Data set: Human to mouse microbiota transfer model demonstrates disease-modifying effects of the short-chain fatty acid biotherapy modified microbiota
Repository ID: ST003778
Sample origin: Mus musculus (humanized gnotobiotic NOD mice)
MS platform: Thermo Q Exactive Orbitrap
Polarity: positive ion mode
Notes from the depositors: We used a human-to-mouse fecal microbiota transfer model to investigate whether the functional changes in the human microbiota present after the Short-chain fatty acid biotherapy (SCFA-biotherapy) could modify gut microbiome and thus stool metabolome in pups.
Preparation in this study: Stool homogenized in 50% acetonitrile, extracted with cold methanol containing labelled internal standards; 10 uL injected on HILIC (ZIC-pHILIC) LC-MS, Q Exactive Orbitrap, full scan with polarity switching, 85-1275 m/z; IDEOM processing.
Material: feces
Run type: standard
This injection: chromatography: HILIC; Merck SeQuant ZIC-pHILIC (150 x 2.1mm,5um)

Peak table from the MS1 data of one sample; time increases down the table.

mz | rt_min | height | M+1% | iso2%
236.1812 | 8.21 | 8.9e4 | - | -
226.1077 | 8.21 | 8.3e4 | - | -
212.0578 | 8.22 | 2.5e5 | - | -
190.0423 | 8.22 | 1.7e5 | - | -
209.0693 | 8.22 | 1.5e5 | - | -
167.0316 | 8.22 | 1.4e5 | - | -
183.1022 | 8.22 | 1.2e5 | - | -
484.9505 | 8.22 | 1.2e5 | - | -
224.0918 | 8.22 | 9.9e4 | - | -
183.1610 | 8.22 | 8.3e4 | - | -
307.2135 | 8.22 | 7.7e4 | - | -
340.3162 | 8.24 | 1.5e5 | - | -
235.9131 | 8.24 | 1.2e5 | - | -
198.1131 | 8.24 | 9.3e4 | - | -
310.9678 | 8.27 | 8.9e4 | - | -
356.2268 | 8.27 | 8.8e4 | - | -
272.2589 | 8.29 | 9.3e4 | - | -
153.0914 | 8.29 | 7.6e4 | - | -
212.1125 | 8.30 | 1.7e5 | - | -
298.1153 | 8.32 | 3.8e5 | - | -
178.1341 | 8.33 | 7.9e4 | - | -
227.1994 | 8.35 | 1.2e5 | - | -
226.1805 | 8.37 | 9.8e4 | - | -
166.1080 | 8.37 | 8.0e4 | - | -
144.1750 | 8.40 | 1.4e5 | - | -
212.0566 | 8.40 | 1.1e5 | - | -
125.1075 | 8.41 | 9.8e4 | - | -
698.5425 | 8.41 | 8.2e4 | - | -
167.1072 | 8.43 | 8.4e4 | - | -
453.2782 | 8.45 | 1.3e5 | - | -
187.1448 | 8.45 | 9.4e4 | - | -
252.1589 | 8.45 | 9.2e4 | - | -
498.3420 | 8.45 | 8.2e4 | - | -
379.2383 | 8.46 | 1.6e5 | - | -
340.2944 | 8.46 | 1.6e5 | - | -
453.4102 | 8.46 | 1.5e5 | - | -
216.1600 | 8.46 | 7.7e4 | - | -
139.0757 | 8.48 | 9.8e4 | - | -
240.1323 | 8.48 | 9.0e4 | - | -
134.0815 | 8.48 | 7.8e4 | - | -
208.9393 | 8.48 | 7.5e4 | - | -
299.7132 | 8.49 | 1.0e5 | - | -
314.2813 | 8.51 | 2.3e5 | - | -
164.0713 | 8.51 | 2.0e5 | - | -
282.1917 | 8.51 | 1.5e5 | - | -
302.5657 | 8.51 | 1.2e5 | - | -
172.1701 | 8.51 | 1.1e5 | - | -
214.1808 | 8.51 | 8.4e4 | - | -
114.0663 | 8.53 | 1.7e5 | - | -
340.1917 | 8.53 | 1.6e5 | - | -
340.3393 | 8.53 | 1.4e5 | 45 | -
212.1351 | 8.53 | 1.1e5 | - | -
150.0777 | 8.53 | 1.1e5 | - | -
143.0819 | 8.53 | 9.9e4 | - | -
169.0863 | 8.53 | 9.6e4 | - | -
147.9840 | 8.53 | 8.3e4 | - | -
154.0978 | 8.54 | 2.5e5 | - | -
128.0821 | 8.54 | 2.1e5 | - | -
168.0691 | 8.54 | 2.1e5 | - | -
156.0771 | 8.54 | 2.1e5 | - | -
137.0820 | 8.54 | 1.9e5 | - | -
195.0886 | 8.54 | 1.7e5 | - | -
125.0712 | 8.54 | 1.3e5 | - | -
192.0874 | 8.54 | 1.2e5 | - | -
164.0925 | 8.54 | 1.1e5 | - | -
206.1033 | 8.54 | 9.9e4 | - | -
350.2677 | 8.54 | 9.2e4 | - | -
168.1134 | 8.54 | 7.6e4 | - | -
307.2131 | 8.56 | 1.4e5 | - | -
292.8769 | 8.56 | 1.3e5 | - | -
294.2070 | 8.56 | 9.2e4 | - | -
251.1647 | 8.56 | 8.6e4 | - | -
340.3160 | 8.57 | 1.5e5 | - | -
340.7185 | 8.57 | 1.1e5 | - | -
348.7740 | 8.57 | 8.2e4 | - | -
340.3279 | 8.59 | 2.3e5 | - | -
212.1289 | 8.59 | 2.2e5 | - | -
360.1815 | 8.59 | 1.1e5 | - | -
119.0494 | 8.59 | 1.0e5 | - | -
221.1176 | 8.59 | 9.9e4 | - | -
542.8576 | 8.59 | 9.5e4 | - | -
272.2589 | 8.59 | 9.4e4 | - | -
198.1493 | 8.59 | 8.2e4 | - | -
128.1072 | 8.60 | 8.7e4 | - | -
373.1845 | 8.60 | 8.4e4 | - | -
146.9259 | 8.60 | 7.9e4 | - | -
616.4279 | 8.60 | 7.8e4 | - | -
120.0658 | 8.60 | 7.8e4 | - | -
182.0817 | 8.62 | 1.1e5 | - | -
130.1229 | 8.62 | 8.7e4 | - | -
288.1450 | 8.64 | 8.2e4 | - | -
215.0776 | 8.64 | 8.2e4 | - | -
100.1121 | 8.65 | 3.0e5 | - | -
212.1122 | 8.65 | 1.9e5 | - | -
268.1045 | 8.65 | 1.7e5 | - | -
356.8568 | 8.65 | 1.1e5 | - | -
227.1525 | 8.65 | 1.0e5 | - | -
389.8132 | 8.65 | 9.0e4 | - | -
224.1861 | 8.65 | 8.8e4 | - | -
197.0651 | 8.67 | 1.3e5 | - | -
